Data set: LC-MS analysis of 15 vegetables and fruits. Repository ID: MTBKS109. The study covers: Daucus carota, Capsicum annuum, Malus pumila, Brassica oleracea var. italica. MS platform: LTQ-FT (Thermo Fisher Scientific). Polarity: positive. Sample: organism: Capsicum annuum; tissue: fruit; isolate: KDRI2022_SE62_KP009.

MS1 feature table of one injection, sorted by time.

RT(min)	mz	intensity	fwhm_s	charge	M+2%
51.78	617.229	3.5e6	16	1	7
51.78	1067.527	2.2e6	16	1	21
51.78	635.239	2.1e6	16	1	8
51.78	1085.538	1.6e6	16	1	19
51.78	1102.566	1.3e6	16	1	19
51.78	597.363	1.1e6	16	1	9
51.78	471.171	1.1e6	16	1	-
51.78	905.473	9.4e5	31	1	15
51.78	293.123	5.9e5	16	1	-
51.78	779.282	5.8e5	16	1	-
51.78	417.300	5.1e5	16	1	-
51.78	455.176	4.7e5	16	1	-
51.78	921.468	4.3e5	16	1	-
51.78	889.480	4.2e5	14	1	-
51.78	759.417	4.1e5	16	-	-
51.78	271.242	4.0e5	16	1	-
51.78	489.181	3.2e5	16	1	-
51.78	309.118	3.1e5	20	1	-
51.78	581.368	2.9e5	16	1	-
51.78	633.224	2.7e5	16	1	-
51.78	781.297	2.7e5	14	1	-
51.78	760.445	2.7e5	16	1	-
51.78	797.293	2.6e5	20	1	-
51.78	563.357	2.3e5	16	1	-
51.78	725.412	2.3e5	16	1	-
51.78	763.286	2.2e5	14	-	-
51.78	435.311	2.0e5	16	1	-
51.78	649.219	2.0e5	21	1	-
51.78	707.403	1.8e5	16	1	-
51.78	1035.538	1.8e5	12	-	-
51.78	435.149	1.7e5	16	-	-
51.81	939.479	1.8e5	16	1	-
51.89	485.165	2.8e5	29	1	-
52.11	978.491	4.3e5	30	2	-
52.15	897.433	2.5e5	12	-	-
52.27	324.130	3.3e5	16	1	-
52.33	468.207	4.9e5	32	1	5
52.36	609.327	1.7e5	40	1	22
52.40	1009.022	1.6e5	18	1	-
52.48	883.292	4.0e5	28	1	-
52.55	1171.538	1.3e6	26	1	-
52.59	721.240	2.7e6	26	1	9
52.59	703.229	1.9e6	24	1	9
52.59	905.473	5.0e5	24	1	19
52.59	865.282	4.4e5	26	1	-
52.59	991.474	3.9e5	21	1	-
52.59	845.417	2.9e5	21	1	12
52.59	667.208	2.4e5	21	1	-
52.59	719.224	2.4e5	31	1	-
52.63	743.421	4.1e6	18	1	12
52.63	557.171	1.6e6	21	1	10
52.63	1188.566	1.6e6	21	1	23
52.63	597.363	1.5e6	16	1	9
52.63	417.300	6.3e5	16	1	5
52.63	889.479	4.8e5	16	1	19
52.63	293.123	3.9e5	21	1	-
52.63	539.161	3.5e5	21	1	-
52.63	721.540	3.5e5	14	1	20
52.63	581.368	3.4e5	21	1	-
52.63	451.305	3.4e5	16	1	-
52.63	521.150	3.3e5	21	1	-
52.63	393.102	3.2e5	26	1	-
52.63	867.597	3.2e5	14	1	-
52.63	563.358	3.0e5	18	1	-
52.63	435.310	2.7e5	16	1	-
52.63	741.405	2.7e5	16	1	-
52.63	885.609	2.5e5	14	1	-
52.63	579.353	2.5e5	18	1	-
52.63	725.412	2.4e5	16	-	-
52.63	1013.655	2.2e5	14	1	-
52.63	659.166	2.1e5	21	-	-
52.63	685.217	2.1e5	21	1	-
52.63	289.252	2.1e5	16	-	-
52.63	1031.667	2.0e5	14	-	-
52.63	359.097	2.0e5	21	-	-
52.63	739.550	1.7e5	12	1	-
52.67	575.181	2.5e6	24	1	-
52.67	395.118	1.2e6	21	-	-
52.67	411.113	1.1e6	21	1	-
52.67	1153.528	1.1e6	24	1	23
52.67	271.242	6.8e5	16	1	-
52.67	541.176	4.2e5	21	1	-
52.67	1007.471	2.7e5	21	1	-
52.67	377.108	2.5e5	21	1	-
52.67	867.295	2.4e5	18	1	-
52.67	1047.665	2.3e5	16	-	-
52.67	559.488	2.2e5	14	1	-
52.67	455.175	2.1e5	18	-	-
52.67	1009.485	2.1e5	19	1	-
52.67	413.130	1.8e5	21	1	-
52.67	707.400	1.8e5	18	1	-
52.67	641.155	1.8e5	21	-	-
52.71	1173.547	3.2e5	26	1	-
52.76	446.150	2.8e5	31	-	-
52.79	324.129	6.9e5	14	1	-
52.79	468.207	5.1e5	19	1	-
52.79	1051.522	4.2e5	15	2	-
52.88	459.237	1.7e5	12	1	-
53.02	1025.483	2.1e5	15	1	-
53.07	759.416	3.7e5	14	1	9
53.13	764.370	3.9e5	20	1	10
53.13	978.494	3.6e5	14	2	-
53.25	831.407	1.3e6	16	1	17
53.33	852.403	1.8e5	16	-	-
53.40	807.345	1.8e7	16	1	13
53.40	678.370	2.8e5	16	-	-
53.40	805.327	1.6e5	20	1	-
53.51	625.323	5.7e5	15	1	-
53.51	1201.478	4.2e5	12	1	-
53.51	771.379	3.6e5	24	1	-
53.51	1221.680	3.1e5	15	1	36
53.51	711.322	2.3e5	20	1	-
53.51	445.258	1.8e5	24	1	-
53.51	693.312	1.7e5	40	1	-
53.56	463.269	4.5e5	27	1	-
53.59	529.247	3.4e5	20	1	-
53.59	607.311	3.2e5	20	1	-
53.72	485.165	8.0e5	13	1	6
53.72	631.223	4.6e5	15	1	9
53.72	1081.521	4.1e5	13	1	23
53.89	897.468	3.3e5	14	2	-
53.89	759.416	2.3e5	19	1	10
53.89	741.405	2.2e5	19	1	-
54.09	625.322	7.4e5	14	1	8
54.09	771.374	4.4e5	14	1	14
54.09	1221.678	4.0e5	14	1	26
54.09	753.369	2.3e5	14	1	-
54.09	607.310	2.2e5	14	1	-
54.14	770.432	1.8e5	17	-	-
54.14	985.395	1.7e5	17	2	-
54.31	743.421	3.7e5	15	1	-
54.31	1158.554	1.8e5	12	-	-
54.36	970.492	4.2e5	13	2	-
54.36	468.207	3.6e5	19	1	-
54.42	485.165	9.6e5	14	1	-
54.42	631.223	4.2e5	17	1	9
54.42	1081.521	3.7e5	14	1	-
54.48	829.391	1.2e7	17	1	16
54.48	609.327	1.1e6	17	1	10
54.48	755.385	5.6e5	19	1	13
54.48	1205.682	3.9e5	17	1	26
54.48	737.374	2.6e5	17	-	-
54.48	1187.673	2.3e5	19	1	41
54.48	879.560	1.8e5	19	1	-
54.48	1041.614	1.7e5	22	1	-
54.48	917.438	1.6e5	17	1	-
54.64	764.370	1.4e6	14	1	11
54.64	411.113	8.1e5	17	1	4
54.64	1276.562	2.8e5	14	1	28
54.64	729.333	2.6e5	14	1	-
54.64	711.322	2.3e5	17	1	-
54.64	393.102	2.2e5	37	1	-
54.64	301.216	2.0e5	17	1	-
54.85	910.429	3.1e5	14	1	-
54.91	591.177	2.4e5	17	-	-
54.94	759.416	4.1e5	17	1	15
54.97	447.274	5.5e5	24	1	-
54.97	755.384	5.4e5	18	1	15
54.97	429.263	3.2e5	18	1	-
54.97	737.374	2.6e5	18	1	-
54.97	1187.674	2.3e5	18	1	43
54.97	659.166	2.0e5	18	1	-
54.97	857.373	1.7e5	45	1	-
55.00	609.326	1.2e6	21	1	9
55.00	591.316	4.2e5	21	1	-
55.00	1205.683	3.6e5	18	1	31
55.00	446.150	3.3e5	21	1	-
55.00	879.561	2.1e5	21	1	-
55.00	353.149	1.8e5	18	1	-
55.09	1059.618	4.6e5	18	1	24
55.09	463.269	3.2e5	18	1	-
55.09	1041.614	3.1e5	20	1	-
55.16	787.316	4.1e5	16	1	16
55.37	1440.648	2.0e5	19	1	34
55.58	1149.478	5.3e5	15	1	-
55.58	987.424	3.1e5	15	1	-
55.67	970.492	2.6e5	15	2	-
55.78	1059.624	6.6e5	30	1	24
55.78	463.269	4.8e5	20	1	-
55.78	1041.614	4.1e5	20	1	-
55.78	1325.694	2.8e5	16	1	-
55.78	904.365	1.8e5	16	2	-
55.78	445.258	1.7e5	34	1	-
55.83	829.391	3.7e6	17	1	16
55.94	845.388	3.5e5	17	1	16
56.01	743.421	4.5e5	24	1	8
56.01	1151.491	2.0e5	24	1	30
56.07	641.155	5.7e5	18	1	8
56.07	856.256	3.5e5	17	-	-
56.07	803.209	3.1e5	21	-	-
56.07	623.145	3.0e5	21	1	-
56.18	893.381	2.1e5	24	1	-
56.23	447.274	5.3e5	20	1	-
56.23	1044.633	2.7e5	17	1	-
56.23	1026.626	2.6e5	17	-	-
56.23	897.571	2.0e5	17	1	-
56.28	934.396	1.6e5	22	2	-
56.34	789.333	2.0e7	19	1	13
56.34	834.393	1.9e5	33	1	-
56.56	1059.624	6.1e5	18	1	26
